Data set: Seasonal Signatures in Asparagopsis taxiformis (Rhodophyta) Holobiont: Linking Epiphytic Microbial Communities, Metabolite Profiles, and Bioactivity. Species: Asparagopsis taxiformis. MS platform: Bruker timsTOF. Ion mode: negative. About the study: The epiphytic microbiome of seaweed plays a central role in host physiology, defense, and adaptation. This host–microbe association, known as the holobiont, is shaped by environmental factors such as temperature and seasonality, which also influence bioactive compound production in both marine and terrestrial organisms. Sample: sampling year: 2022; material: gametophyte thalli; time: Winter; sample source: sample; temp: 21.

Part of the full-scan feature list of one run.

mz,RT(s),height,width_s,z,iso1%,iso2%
417.8580,818,1.8e3,17,-,-,-
311.8931,818,1.7e3,27,-,-,-
262.9078,818,1.4e3,26,-,-,-
522.8068,819,1.3e3,7,-,-,-
458.8282,820,1.4e3,17,-,-,-
134.9731,820,1.4e3,8,-,-,-
299.0449,821,3.0e3,14,-,-,-
376.9073,822,2.1e3,49,-,-,-
512.9810,822,1.8e3,7,-,-,-
343.0636,822,1.5e3,5,-,-,-
407.0166,823,2.4e3,8,-,-,-
321.0812,823,1.6e3,6,-,-,-
341.0450,823,1.6e3,7,-,-,-
309.1710,825,2.2e3,5,-,-,-
246.9428,827,1.5e3,20,-,-,-
172.8433,827,1.4e3,9,-,-,-
612.7977,828,2.1e3,29,-,-,-
306.8979,828,1.4e3,17,-,-,-
166.9577,829,2.7e3,43,-,-,-
456.8350,829,2.5e3,38,-,-,-
156.9434,829,1.6e3,38,-,-,-
184.9681,829,1.4e3,22,-,-,-
522.8070,829,1.3e3,9,-,-,-
416.8425,830,3.5e3,43,-,-,-
506.8329,830,3.5e3,35,-,-,-
458.8289,830,1.5e3,15,-,-,-
417.8576,830,1.4e3,6,-,-,-
450.8225,830,1.1e3,7,-,-,-
157.1231,831,1.5e3,5,-,-,-
244.9063,832,3.4e3,39,-,-,-
118.9517,832,1.7e3,70,-,-,-
244.8752,833,2.3e3,48,-,-,-
209.1552,834,2.9e3,5,-,-,-
546.8260,834,1.4e3,26,-,-,-
392.8557,835,1.8e3,30,-,-,-
434.8529,836,1.5e3,7,-,-,-
265.1485,838,3.2e3,5,-,-,-
206.1554,839,3.3e3,5,-,-,-
178.9030,839,1.6e3,30,-,-,-
171.1392,841,2.5e3,6,-,-,-
138.9106,843,1.7e3,32,-,-,-
325.1846,844,3.5e3,6,-,-,-
119.9470,847,1.3e3,8,-,-,-
339.2004,849,2.7e3,5,-,-,-
473.2824,852,3.6e3,4,-,-,-
116.9623,853,1.4e3,7,-,-,-
366.1661,855,2.6e3,32,-,-,-
443.1419,856,1.8e3,39,-,-,-
199.1705,859,3.3e3,6,-,-,-
156.9551,860,1.8e3,53,-,-,-
367.1646,860,1.6e3,15,-,-,-
701.5947,861,1.8e3,26,-,-,-
467.2311,863,2.5e3,34,-,-,-
534.4091,863,2.0e3,27,-,-,-
641.5730,863,2.0e3,29,-,-,-
184.8638,863,1.7e3,22,-,-,-
172.8432,863,1.6e3,55,-,-,-
327.1799,863,1.5e3,25,-,-,-
343.2678,863,1.4e3,20,-,-,-
312.2914,864,1.9e3,38,-,-,-
419.1516,864,1.7e3,19,-,-,-
534.3548,864,1.4e3,15,-,-,-
511.3602,865,3.1e3,27,-,-,-
444.2448,865,2.5e3,31,-,-,-
375.2938,865,2.2e3,28,-,-,-
815.5893,865,2.0e3,35,-,-,-
465.2245,865,1.6e3,23,-,-,-
119.9473,865,1.5e3,10,-,-,-
236.1062,865,1.3e3,8,-,-,-
519.3916,866,2.6e3,28,-,-,-
225.1861,866,2.5e3,5,-,-,-
716.5975,866,1.8e3,28,-,-,-
221.0674,866,1.6e3,30,-,-,-
449.2948,866,1.5e3,17,-,-,-
489.2686,866,1.5e3,16,-,-,-
446.2420,866,1.4e3,17,-,-,-
409.2655,867,2.9e3,37,-,-,-
468.2893,867,1.9e3,29,-,-,-
469.2394,867,1.8e3,40,-,-,-
700.3247,867,1.6e3,24,-,-,-
642.5762,867,1.3e3,8,-,-,-
677.5499,868,3.0e3,24,-,-,-
453.2711,868,2.5e3,29,-,-,-
307.1959,868,1.7e3,31,-,-,-
702.5982,868,1.4e3,10,-,-,-
213.1862,869,2.3e3,6,-,-,-
172.9581,870,2.9e3,40,-,-,-
533.3522,872,2.8e3,31,-,-,-
240.0793,872,1.4e3,12,-,-,-
617.4830,873,1.4e3,15,-,-,-
678.5523,873,1.3e3,20,-,-,-
680.6202,874,2.3e3,51,-,-,-
510.3649,875,2.5e3,28,-,-,-
116.9623,875,1.4e3,8,-,-,-
679.5490,877,1.4e3,16,-,-,-
690.2844,878,2.7e3,28,-,-,-
489.2692,878,1.2e3,7,-,-,-
239.2021,879,3.1e3,7,-,-,-
626.5734,879,1.3e3,28,-,-,-
134.8949,880,1.8e3,49,-,-,-
681.6248,880,1.1e3,7,-,-,-
261.0600,881,1.5e3,51,-,-,-
351.3277,881,1.2e3,4,-,-,-
119.9472,881,1.2e3,13,-,-,-
248.8960,889,1.5e3,11,-,-,-
138.9107,890,1.7e3,14,-,-,-
